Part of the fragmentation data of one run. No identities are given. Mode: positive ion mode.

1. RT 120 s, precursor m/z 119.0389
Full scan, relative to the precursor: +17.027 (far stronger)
(41.0396,25); (42.0360,21); (43.0193,50); (43.9842,21); (50.9470,21); (51.0664,21); (53.9471,21); (54.9384,21); (55.8946,21); (57.9162,21); (59.0544,50); (60.0456,100); (61.0451,25); (62.0927,21); (62.9305,25); (63.0443,21); (64.9918,21); (68.9710,21); (71.1056,21); (72.0843,21); (73.8912,21); (75.0507,21); (75.9604,21); (78.0520,21); (80.0273,21); (81.0527,21); (91.0597,50); (115.0437,25)

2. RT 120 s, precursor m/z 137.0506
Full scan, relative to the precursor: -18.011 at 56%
(42.0369,9); (43.0276,8); (44.0514,9); (55.0332,9); (56.9683,9); (57.9066,8); (61.0210,8); (62.9896,8); (65.0428,9); (66.0189,9); (67.0299,9); (68.0242,9); (76.8843,8); (78.0197,9); (79.0359,9); (82.0477,9); (83.0065,9); (92.0251,18); (93.0336,18); (94.0680,44); (95.0465,18); (96.0576,9); (107.0551,9); (110.0406,35); (114.0735,9); (119.0423,18); (120.0426,100); (121.0750,9)

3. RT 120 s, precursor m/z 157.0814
(42.0369,11); (43.0156,11); (44.0514,22); (45.9929,11); (55.0155,11); (68.0277,11); (70.0078,11); (71.9507,11); (74.9496,11); (76.0609,11); (82.0808,11); (83.0462,11); (94.0408,11); (97.0713,11); (97.9887,11); (103.0609,11); (110.9417,9); (111.0557,11); (112.0844,9); (113.0701,9); (119.9226,11); (120.0395,11); (130.0690,100); (131.1757,11); (140.0515,22); (142.0292,11); (152.8047,11); (157.0835,22)

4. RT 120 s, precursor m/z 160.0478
(43.0193,29); (43.9162,29); (44.0187,29); (44.9797,67); (50.0333,29); (54.0504,29); (55.0166,33); (56.0513,33); (57.0086,29); (62.9060,29); (63.9076,29); (67.0564,29); (70.0678,33); (87.0284,33); (98.0221,33); (106.0686,67); (106.9854,29); (112.9237,33); (114.0465,100); (115.0392,33); (117.0056,29); (118.0737,33); (119.0301,29); (120.9652,29); (130.0690,67); (131.0727,33); (133.0819,67); (133.9035,33)

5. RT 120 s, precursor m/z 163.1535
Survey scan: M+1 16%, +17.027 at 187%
(41.0369,40); (42.0350,20); (44.0486,20); (45.0362,100); (54.0338,20); (55.0562,20); (57.0701,40); (60.0489,20); (73.0204,20); (77.0458,20); (79.0559,40); (81.0451,20); (83.0154,20); (84.0829,40); (91.0557,20); (92.0521,20); (102.9953,20); (105.0320,20); (106.0628,80); (107.0857,40); (117.0619,40); (118.0447,20); (119.0393,40); (130.0674,80); (132.0835,80); (133.0349,40); (135.0574,40); (146.0417,40)

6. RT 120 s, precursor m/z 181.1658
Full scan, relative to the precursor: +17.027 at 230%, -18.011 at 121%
(46.0186,3); (54.9895,9); (56.9693,6); (65.0326,3); (68.0161,3); (71.9591,3); (77.0458,3); (77.9068,3); (78.0445,3); (79.0572,3); (80.0587,3); (81.0704,6); (82.0630,3); (83.0718,3); (91.0329,3); (93.0716,3); (94.9904,3); (96.9993,3); (98.9789,100); (106.0672,6); (107.0522,3); (108.0564,6); (110.0819,3); (113.0671,3); (121.0286,6); (134.0613,6); (149.0324,9); (166.1534,6)

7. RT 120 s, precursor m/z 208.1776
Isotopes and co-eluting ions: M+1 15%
(43.0544,4); (45.0343,7); (57.0319,7); (58.0286,4); (59.0555,7); (69.0714,11); (74.0605,7); (75.0458,4); (79.0584,4); (81.0717,4); (82.0642,4); (84.0829,4); (91.0584,4); (93.0594,4); (94.0708,4); (95.0863,4); (97.0685,4); (98.9845,4); (103.0409,4); (120.0842,7); (121.0363,4); (122.1024,4); (123.0671,4); (137.0886,7); (178.1295,11); (192.1572,7); (193.1461,35); (208.1799,100)

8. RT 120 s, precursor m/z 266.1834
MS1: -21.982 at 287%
(59.0501,3); (73.0324,3); (87.0468,3); (94.0421,3); (103.0395,3); (119.0423,5); (131.0325,3); (136.0653,100); (192.0578,3); (208.1779,6)

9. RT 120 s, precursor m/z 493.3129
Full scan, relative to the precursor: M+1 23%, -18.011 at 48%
(69.0551,4); (74.0085,4); (83.0897,4); (85.1015,4); (95.0986,4); (97.1045,4); (109.0800,11); (119.0377,8); (123.1217,8); (130.0706,4); (135.1244,8); (136.0653,11); (137.0030,4); (138.8300,4); (155.0084,26); (165.1676,4); (211.0387,4); (226.1971,4); (247.2548,8); (265.2657,8); (266.1041,4); (281.0186,4); (307.2527,4); (330.2601,4); (339.3036,100); (357.0848,4); (385.0946,11); (475.3248,8)

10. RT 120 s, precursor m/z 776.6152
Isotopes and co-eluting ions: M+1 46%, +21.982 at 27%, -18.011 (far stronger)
(125.0032,3); (184.0792,61); (650.4889,3); (758.6035,9); (776.6075,100)

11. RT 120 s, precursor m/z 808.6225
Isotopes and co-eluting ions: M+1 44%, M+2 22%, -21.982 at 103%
(184.0792,48); (749.5151,2); (776.6154,6); (808.6147,100)

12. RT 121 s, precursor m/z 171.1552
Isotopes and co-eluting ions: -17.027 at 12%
(42.0323,33); (43.0581,33); (46.0663,33); (55.0562,67); (58.0671,100); (59.0512,33); (69.0480,67); (70.0713,33); (72.0485,67); (81.0628,33); (82.0795,33); (83.0872,33); (84.0520,33); (89.0724,67); (94.0571,33); (96.0673,33); (98.0972,67); (102.8641,33); (109.0903,33); (116.0635,33); (122.1008,33); (128.0526,33); (131.9656,33); (135.0607,33); (135.9932,33); (143.0679,67); (144.0681,33); (154.0580,33)

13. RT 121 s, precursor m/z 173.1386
(49.9140,5); (55.0551,9); (57.0372,5); (67.0610,5); (71.0547,5); (76.0205,5); (77.0409,14); (81.0717,5); (82.0668,5); (85.0613,5); (87.0455,5); (91.0584,14); (103.0380,9); (104.0534,9); (105.0507,5); (116.0408,5); (117.0634,9); (118.0706,100); (128.0526,14); (129.0580,5); (130.0706,9); (131.0968,9); (143.0611,5); (145.0854,14); (146.0655,14); (155.0574,5); (156.0443,5); (171.0603,9)

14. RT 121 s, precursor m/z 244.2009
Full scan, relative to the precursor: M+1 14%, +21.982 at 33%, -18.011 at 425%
(41.0405,11); (43.0553,15); (55.0551,39); (57.0712,40); (67.0564,34); (69.0726,66); (71.0867,22); (79.0584,24); (81.0704,88); (83.0885,100); (86.0610,15); (93.0702,42); (95.0876,78); (97.1031,57); (100.0781,16); (107.0871,44); (109.1035,10); (110.0996,18); (111.0839,22); (114.0931,22); (121.1043,48); (124.1154,31); (131.0872,9); (138.1321,16); (163.1527,37); (173.1381,10); (180.1798,64); (198.1924,10)

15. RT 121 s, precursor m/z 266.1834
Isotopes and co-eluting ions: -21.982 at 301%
(57.0723,5); (67.0540,5); (69.0702,6); (73.0324,4); (81.0717,5); (83.0910,5); (93.0743,4); (95.0863,4); (97.1017,4); (107.0886,5); (111.0853,4); (114.0946,5); (121.1043,5); (136.0670,100); (163.1527,14); (180.1761,5)

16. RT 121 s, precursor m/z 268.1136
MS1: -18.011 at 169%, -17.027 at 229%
(45.0296,6); (56.0586,6); (57.0341,6); (59.0533,6); (70.0384,6); (73.0300,19); (80.8870,6); (81.0438,6); (82.0490,12); (83.0872,6); (85.0276,6); (91.0543,6); (92.1236,6); (98.0040,6); (99.0544,6); (101.0223,6); (102.1001,6); (104.0620,6); (117.0695,6); (118.0370,6); (122.0698,12); (123.0905,6); (124.0935,12); (125.0928,6); (128.9495,6); (136.0670,100); (180.1779,19); (223.9853,12)

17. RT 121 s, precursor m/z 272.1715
(44.0495,20); (57.0670,10); (62.0617,10); (70.0654,100); (71.0855,10); (75.0287,30); (83.0885,10); (85.1067,10); (86.9197,10); (91.0597,10); (93.0702,30); (95.0863,10); (96.0810,10); (104.0720,20); (107.0871,20); (109.1020,10); (110.0760,10); (114.1006,10); (123.0593,10); (124.0841,10); (125.0236,10); (130.0674,10); (133.1062,20); (136.0637,20); (139.1050,10); (140.9226,20); (141.1112,20); (153.0445,10)

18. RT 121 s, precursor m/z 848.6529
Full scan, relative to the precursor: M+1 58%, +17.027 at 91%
(93.9154,9); (168.8069,9); (176.0461,9); (184.0773,44); (192.8982,9); (196.9341,9); (202.1352,9); (216.1591,9); (221.0294,9); (253.7832,9); (268.9406,18); (270.9911,9); (272.3021,9); (341.2297,9); (367.8162,9); (392.0313,9); (397.7957,9); (432.4143,9); (450.2816,18); (452.3745,9); (456.7612,9); (485.4464,9); (549.5182,9); (804.6473,18); (821.5261,18); (830.5942,18); (831.5908,18); (848.6461,100)

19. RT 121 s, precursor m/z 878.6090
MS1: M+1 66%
(69.0983,5); (72.0688,5); (110.8692,5); (153.8627,5); (153.9691,5); (183.0643,5); (184.0792,54); (185.0874,5); (193.2262,10); (239.8179,5); (262.0526,5); (267.0449,5); (291.0557,5); (309.7483,5); (311.2217,5); (333.0550,5); (356.6786,5); (426.7605,5); (456.8723,5); (466.1106,5); (467.5286,5); (475.8857,5); (500.2690,5); (623.5435,5); (754.5793,14); (780.5956,14); (848.6502,19); (878.6043,100)

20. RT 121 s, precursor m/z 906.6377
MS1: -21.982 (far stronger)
(115.9938,12); (123.8948,12); (174.9569,12); (184.0754,23); (191.1882,12); (200.8226,12); (229.2702,12); (266.9943,12); (326.2041,12); (333.9019,12); (355.3051,12); (357.1114,12); (409.3994,12); (411.0959,12); (424.6611,12); (429.4735,12); (437.4966,12); (481.8087,23); (482.5741,12); (579.4837,12); (614.6268,12); (615.9305,12); (663.4891,23); (686.2886,12); (831.5989,23); (847.5615,23); (860.6264,23); (878.6168,100)

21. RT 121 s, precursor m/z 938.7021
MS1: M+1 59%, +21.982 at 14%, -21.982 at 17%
(48.9507,4); (126.0787,4); (130.8684,4); (169.7925,4); (184.0754,34); (221.2823,4); (242.2245,4); (259.0401,4); (298.2469,4); (339.8630,4); (342.7527,4); (349.9951,4); (382.4434,4); (428.0680,4); (451.3469,4); (567.8574,4); (612.6006,4); (725.7556,4); (732.4534,4); (788.9420,4); (808.6147,4); (821.0106,4); (845.5988,4); (853.5497,4); (891.4983,4); (895.7583,4); (906.6431,19); (938.7013,100)

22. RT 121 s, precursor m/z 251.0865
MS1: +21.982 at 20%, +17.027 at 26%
(59.0545,3); (67.0196,3); (110.0377,3); (137.0492,100); (196.9737,4); (223.9834,6)

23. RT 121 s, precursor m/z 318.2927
(42.0369,14); (44.0505,27); (58.0704,14); (59.0491,14); (60.0468,85); (61.0298,14); (65.0338,14); (67.0437,14); (71.0903,14); (74.0593,14); (83.0860,27); (90.0527,14); (91.0557,100); (95.0863,14); (104.0707,14); (111.0840,14); (115.0861,27); (116.0908,27); (130.0820,14); (137.0508,54); (142.0143,14); (147.0831,27); (148.0853,27); (163.1600,14); (164.1236,14); (226.2226,68); (282.2878,41); (318.2955,68)

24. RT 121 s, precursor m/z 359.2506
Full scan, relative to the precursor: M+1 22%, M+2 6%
(67.0587,13); (76.0218,8); (83.0898,8); (86.0063,8); (87.0259,8); (97.0132,13); (109.1036,13); (121.1029,8); (132.0157,17); (135.1196,4); (137.0475,4); (201.1714,8); (219.1865,8); (238.2255,100); (243.0960,8); (253.1704,8); (262.2235,8); (268.1831,13); (269.1183,8); (270.2053,8); (271.1024,8); (279.1913,13); (296.2119,57); (313.2384,8); (314.2292,21); (318.2830,8); (342.2198,21); (359.2527,8)

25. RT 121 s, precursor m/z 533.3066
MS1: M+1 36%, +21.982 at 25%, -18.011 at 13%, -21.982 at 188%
(77.9143,12); (105.9689,12); (119.9303,12); (120.9637,12); (143.0243,25); (144.0193,12); (159.9803,12); (177.0022,12); (195.0102,91); (219.2177,12); (238.2277,25); (279.1960,12); (296.2119,12); (308.2342,12); (313.1862,12); (314.2242,25); (330.2297,25); (339.3039,25); (352.7536,12); (366.2683,12); (383.3704,11); (385.2659,11); (386.0166,12); (386.8123,11); (441.2677,12); (503.7741,12); (521.2404,12); (533.3062,100)

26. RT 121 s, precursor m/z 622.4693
(64.0717,10); (133.0853,10); (178.1146,10); (184.0813,100); (204.1243,10); (206.0786,20); (263.9445,10); (289.3394,10); (331.0756,10); (339.2935,10); (340.0187,10); (376.8084,10); (387.8384,10); (438.4058,9); (441.9913,9); (443.6888,9); (444.0856,9); (444.8322,9); (445.1732,9); (445.2740,9); (448.8606,9); (464.7466,10); (506.2502,10); (533.3062,20); (570.7719,10); (587.5298,10); (615.0176,10); (622.4741,40)

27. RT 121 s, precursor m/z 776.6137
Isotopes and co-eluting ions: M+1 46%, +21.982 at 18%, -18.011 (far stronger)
(184.0794,53); (758.5886,7); (776.6121,100)

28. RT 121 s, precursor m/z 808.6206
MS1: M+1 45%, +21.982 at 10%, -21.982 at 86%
(184.0813,38); (776.6160,6); (808.6194,100)

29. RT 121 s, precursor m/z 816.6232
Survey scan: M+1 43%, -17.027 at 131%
(184.0813,23); (808.6155,100)

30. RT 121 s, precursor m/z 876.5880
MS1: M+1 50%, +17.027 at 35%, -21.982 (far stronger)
(71.8912,12); (118.9811,12); (120.1305,12); (182.8991,12); (184.0832,23); (247.1379,12); (326.7224,12); (368.1886,12); (368.3639,12); (373.2051,12); (434.2870,12); (438.1939,12); (463.7776,12); (464.0258,12); (468.6966,12); (507.7438,12); (576.5345,12); (577.5507,23); (592.3257,12); (599.3685,12); (603.5734,23); (619.3469,12); (659.7266,12); (664.1053,12); (693.5095,23); (816.6279,46); (817.4594,23); (876.5942,100)

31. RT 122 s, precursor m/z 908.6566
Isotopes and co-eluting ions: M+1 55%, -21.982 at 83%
(111.9447,1); (128.0733,1); (184.0794,29); (189.9312,1); (190.2103,1); (220.7456,1); (223.2331,1); (262.2599,1); (287.2110,1); (292.1287,1); (292.3305,1); (297.3062,1); (319.3243,1); (374.9583,1); (378.4060,1); (380.4208,1); (395.1348,1); (424.4414,1); (425.1540,1); (465.1133,1); (569.7483,1); (585.3483,1); (603.5458,1); (613.7043,1); (780.6042,2); (876.5983,3); (905.8315,2); (908.6550,100)

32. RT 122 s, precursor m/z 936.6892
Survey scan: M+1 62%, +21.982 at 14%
(98.9301,6); (158.1476,6); (184.0832,18); (262.0551,6); (381.9381,6); (418.3312,6); (429.0895,6); (572.7277,6); (671.1790,6); (726.4871,6); (728.0941,6); (729.6459,6); (748.5273,6); (755.5763,6); (773.5681,6); (778.2265,6); (812.2642,6); (823.6147,6); (858.0440,6); (877.5972,6); (886.9562,6); (894.1866,6); (905.8569,6); (908.6423,100); (909.4728,6); (909.8204,6); (918.4758,12); (936.6967,74)

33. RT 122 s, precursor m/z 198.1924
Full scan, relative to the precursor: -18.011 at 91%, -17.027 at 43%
(43.0581,100); (44.0514,50); (50.9270,50); (69.0469,50); (90.9083,50); (97.0312,50); (97.9915,50); (98.9846,50); (107.0712,50); (124.0733,50); (135.0526,50); (138.0298,50); (139.0886,50); (142.0813,43); (145.0398,43); (146.0962,43); (146.8258,43); (146.9570,43); (148.9021,43); (151.8716,43); (152.9925,43); (153.1542,43); (156.1901,43); (158.0945,43); (159.2009,43); (160.0496,43); (163.0146,43); (183.1330,50)

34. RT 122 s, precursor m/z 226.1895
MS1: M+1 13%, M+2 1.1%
(41.0388,9); (43.0544,9); (44.0141,9); (55.0552,100); (57.0702,40); (58.0672,6); (65.0394,6); (67.0541,29); (69.0715,45); (70.0655,23); (71.0867,18); (72.0474,6); (79.0573,34); (81.0705,49); (83.0872,60); (84.0830,9); (91.0584,12); (93.0757,14); (95.0891,28); (96.0852,9); (97.1032,27); (100.0782,9); (107.0887,21); (109.1065,12); (111.0825,9); (121.1044,19); (125.0992,9); (180.1857,19)

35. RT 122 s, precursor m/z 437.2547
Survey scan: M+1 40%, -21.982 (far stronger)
(86.0975,16); (116.0712,8); (178.2234,8); (184.8505,8); (201.8298,8); (273.3121,8); (284.1989,7); (285.0477,7); (285.2993,7); (288.8161,7); (289.3562,7); (291.1735,7); (295.2090,7); (295.3660,7); (295.7332,7); (295.8492,7); (296.6813,7); (299.2212,7); (343.8362,8); (373.9195,8); (377.2532,8); (385.3929,8); (393.2346,8); (398.2558,8); (403.9469,8); (416.2986,8); (420.1729,8); (437.2531,100)

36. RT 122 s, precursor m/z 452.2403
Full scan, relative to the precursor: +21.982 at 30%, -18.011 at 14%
(77.0422,4); (95.9021,4); (104.0564,4); (120.0843,100); (136.0654,4); (146.0690,6); (174.0678,6); (275.1297,4); (279.1772,9); (321.1527,4); (336.2999,4)

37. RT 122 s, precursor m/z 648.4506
(120.0858,8); (136.0654,6); (184.0813,100); (631.3838,6)

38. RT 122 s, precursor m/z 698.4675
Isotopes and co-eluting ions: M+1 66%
(155.0383,25); (184.0832,100); (209.8401,25); (221.0944,25); (369.1438,50); (369.7948,25); (413.4104,25); (425.3423,25); (436.3044,25); (491.1423,21); (491.7467,21); (492.4887,21); (493.3530,25); (493.9244,21); (494.8150,21); (496.3417,21); (497.3379,21); (499.3426,21); (501.0651,21); (501.8959,21); (515.3757,50); (561.2963,25); (639.3969,50); (648.4658,100); (669.1998,25); (671.6525,25); (680.6275,25); (682.6712,25)

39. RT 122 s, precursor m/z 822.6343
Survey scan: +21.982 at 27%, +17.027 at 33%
(62.9863,2); (65.9288,2); (184.0737,32); (185.0837,4); (186.0179,2); (195.0396,2); (217.7843,2); (276.7849,2); (333.2861,2); (350.1400,2); (387.3072,2); (394.4702,2); (443.2834,2); (511.9643,2); (563.5159,2); (605.1351,2); (639.4503,2); (663.5151,2); (670.3055,2); (679.5756,4); (681.5664,4); (702.6661,2); (724.4619,2); (742.4875,4); (763.5007,7); (804.5961,9); (820.6328,19); (822.6309,100)

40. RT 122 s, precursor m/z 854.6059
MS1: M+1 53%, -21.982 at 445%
(86.1002,1); (184.0832,21); (185.0875,1); (194.1476,1); (241.0821,1); (252.1272,1); (262.0620,1); (273.9839,1); (282.1107,1); (544.3619,1); (607.9455,1); (636.1672,1); (671.5432,1); (718.9158,1); (725.9114,1); (752.5931,1); (756.5424,1); (763.5240,1); (769.5239,1); (779.8191,1); (795.5289,5); (801.4022,1); (803.5321,1); (804.6041,1); (822.6511,5); (836.5717,1); (837.5394,1); (854.5936,100)

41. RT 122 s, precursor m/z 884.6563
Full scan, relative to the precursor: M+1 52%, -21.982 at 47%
(184.0813,26); (795.5289,1); (854.6060,10); (884.6557,100)

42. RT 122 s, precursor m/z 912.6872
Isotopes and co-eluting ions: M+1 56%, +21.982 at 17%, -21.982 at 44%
(184.0775,28); (827.5882,3); (854.5977,3); (884.6432,100)

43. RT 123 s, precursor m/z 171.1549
(55.0573,25); (58.0662,100); (62.9284,50); (69.0470,50); (72.0510,50); (77.9317,25); (79.0598,25); (80.0513,25); (81.0478,25); (82.0669,50); (83.0860,25); (86.0963,25); (89.0461,25); (93.0527,25); (95.0398,25); (96.0646,25); (98.1210,25); (116.0500,50); (117.0590,25); (125.0773,25); (135.0707,25); (142.0546,50); (143.0698,50); (144.0734,25); (153.0221,25); (154.0583,25); (156.8443,25); (161.9775,25)

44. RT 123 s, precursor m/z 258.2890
(42.0424,50); (44.0514,50); (45.0372,50); (55.0594,50); (56.0482,50); (57.0724,100); (58.0715,50); (61.0156,50); (69.0704,50); (86.0963,100); (93.0758,50); (97.9944,50); (98.9762,50); (100.0234,50); (107.0786,50); (110.0643,50); (117.0377,50); (120.0567,100); (121.1014,50); (134.0225,50); (135.1197,50); (151.0622,50); (169.0794,100); (178.0904,50); (213.7877,50); (223.9835,50); (240.2843,100); (241.0081,50)

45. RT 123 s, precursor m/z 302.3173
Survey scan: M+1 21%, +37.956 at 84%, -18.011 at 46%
(43.0203,33); (59.0523,33); (60.0468,100); (61.0848,33); (67.0564,33); (71.0880,33); (81.0705,67); (83.0899,33); (84.0483,33); (85.0990,33); (88.0766,33); (93.0446,33); (97.1033,33); (101.0295,33); (130.0324,33); (136.0623,33); (156.0673,33); (169.0629,33); (177.9404,29); (178.0622,33); (179.1140,29); (207.1757,33); (214.2133,33); (236.2364,33); (241.0866,33); (254.2988,33); (266.2948,67); (284.3010,100)

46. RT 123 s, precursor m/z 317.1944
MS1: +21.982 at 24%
(44.0514,36); (60.0479,18); (72.0796,18); (74.0654,36); (82.0504,18); (86.1015,89); (91.0598,36); (95.0549,18); (99.1231,18); (104.0708,71); (113.0732,18); (115.0922,89); (119.0885,36); (125.0710,36); (128.1132,18); (129.1093,18); (137.8236,18); (141.0714,36); (143.0899,71); (147.0883,100); (152.9995,18); (158.1194,18); (160.1013,18); (163.1296,18); (165.1353,18); (175.1097,54); (226.1911,36); (281.2807,36)

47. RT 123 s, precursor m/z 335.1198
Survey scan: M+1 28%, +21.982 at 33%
(91.0558,21); (95.1029,10); (98.0278,10); (114.0407,67); (115.1012,10); (133.0383,21); (136.0639,10); (143.0933,10); (145.0822,10); (149.0360,10); (151.1227,10); (160.0479,100); (176.0762,89); (189.0763,21); (191.0719,10); (213.0794,9); (213.8638,9); (215.1894,9); (217.0405,9); (218.9204,9); (221.0737,9); (222.1805,9); (223.0381,9); (223.1535,9); (224.0361,9); (275.9884,10); (281.2736,10); (317.2010,10)

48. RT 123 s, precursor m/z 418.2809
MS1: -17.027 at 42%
(45.0193,14); (86.0976,100); (89.0646,41); (101.0578,27); (104.0579,27); (107.0742,14); (119.0762,14); (130.0484,14); (131.0697,14); (133.0918,41); (139.0456,14); (145.0975,14); (158.0540,14); (174.0642,27); (176.0669,14); (177.1164,14); (191.8517,14); (200.8090,14); (207.1332,14); (219.0535,14); (233.1340,14); (245.1955,14); (263.2670,14); (263.9836,14); (274.3285,14); (357.1570,14); (396.0687,14); (401.2514,27)

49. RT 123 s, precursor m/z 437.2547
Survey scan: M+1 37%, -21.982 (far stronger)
(61.0782,9); (86.0989,9); (86.9263,9); (89.0593,9); (116.0743,17); (135.1164,9); (174.1551,9); (190.8234,9); (193.2011,9); (209.0998,9); (228.9153,9); (242.2074,9); (295.8809,9); (311.7009,9); (319.9828,7); (320.3072,7); (320.6569,7); (321.0899,7); (322.3831,7); (324.0001,7); (325.9991,7); (327.9711,7); (328.1162,7); (329.4030,9); (376.7678,9); (383.1919,9); (419.2317,9); (437.2563,100)

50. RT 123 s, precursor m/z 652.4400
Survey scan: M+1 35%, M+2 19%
(71.0880,25); (87.0443,25); (89.0620,50); (109.0215,25); (133.0886,100); (144.0768,25); (177.1146,50); (184.0814,75); (185.0877,50); (186.0813,25); (195.1124,25); (222.2224,25); (245.1537,25); (248.1244,25); (251.9511,25); (259.0450,25); (260.1274,50); (264.1091,50); (265.1631,25); (287.2779,50); (292.2130,25); (309.1925,25); (318.2731,25); (340.3041,25); (371.2505,25); (373.8437,25); (437.2298,50); (635.4305,100)

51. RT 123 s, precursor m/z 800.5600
(61.0716,7); (67.0703,7); (86.1002,7); (114.1067,7); (146.0130,7); (166.0124,7); (177.1183,7); (184.0776,100); (185.0781,7); (211.9485,7); (256.8083,7); (260.2453,7); (262.0599,7); (266.8914,7); (273.2217,7); (279.7883,7); (308.2517,7); (364.9223,7); (375.7074,7); (465.0772,7); (474.4405,7); (475.2857,7); (535.3077,7); (617.4706,14); (635.4093,14); (652.4341,14); (741.4850,14); (782.6124,22)

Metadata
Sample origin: Homo sapiens
MS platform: ABI Sciex 6600 TripleTOF
Sample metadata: genotype: wild type; material: breast cancer cells; strain: MCF-7; chromatography: Reversed phase; ACQUITY UPLC BEH Amide (100 x 2.1mm,1.7um)
Study: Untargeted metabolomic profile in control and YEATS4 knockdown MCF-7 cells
